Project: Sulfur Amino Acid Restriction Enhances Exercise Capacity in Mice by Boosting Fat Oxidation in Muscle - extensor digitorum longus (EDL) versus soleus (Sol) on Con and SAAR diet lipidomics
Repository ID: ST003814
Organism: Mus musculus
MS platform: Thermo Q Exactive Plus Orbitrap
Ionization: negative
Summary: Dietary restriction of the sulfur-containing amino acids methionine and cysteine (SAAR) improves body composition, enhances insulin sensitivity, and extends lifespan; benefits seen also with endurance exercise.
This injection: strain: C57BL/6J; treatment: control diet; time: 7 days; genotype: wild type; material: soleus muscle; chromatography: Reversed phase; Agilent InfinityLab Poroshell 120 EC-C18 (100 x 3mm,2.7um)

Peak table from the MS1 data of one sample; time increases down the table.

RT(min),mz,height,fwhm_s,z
8.06,359.223,1.2e5,42,-
8.09,281.132,4.9e5,8,-
8.09,399.216,2.6e5,13,1
8.09,283.129,1.5e5,8,-
8.09,255.139,1.4e5,8,-
8.09,357.149,1.1e5,11,-
8.09,519.295,9.9e4,13,-
8.11,381.301,5.7e5,17,1
8.11,327.161,3.5e5,10,-
8.11,689.428,2.1e5,10,1
8.11,417.211,2.0e5,21,-
8.11,359.187,1.9e5,10,-
8.11,504.310,1.8e5,15,-
8.11,508.365,1.8e5,10,1
8.13,500.278,5.6e5,10,1
8.13,603.369,5.5e5,8,-
8.13,497.319,4.4e5,8,1
8.13,305.249,3.8e5,11,1
8.13,476.278,3.1e5,13,1
8.13,525.380,2.8e5,36,-
8.13,447.326,1.9e5,8,-
8.13,992.535,1.7e5,34,1
8.13,606.282,1.7e5,7,-
8.13,660.350,1.6e5,17,-
8.13,488.323,1.5e5,13,-
8.13,461.342,1.4e5,8,-
8.13,474.287,1.3e5,7,-
8.13,281.191,1.2e5,8,-
8.13,743.381,1.1e5,11,-
8.13,983.712,1.1e5,6,-
8.16,694.394,2.4e5,10,1
8.16,509.385,1.8e5,46,1
8.16,327.291,1.3e5,15,-
8.16,507.348,1.2e5,8,-
8.18,433.066,3.6e5,8,1
8.18,373.045,2.5e5,10,-
8.18,976.540,1.1e5,39,-
8.18,710.389,1.1e5,10,-
8.20,321.211,7.2e5,14,1
8.20,739.384,2.5e5,10,1
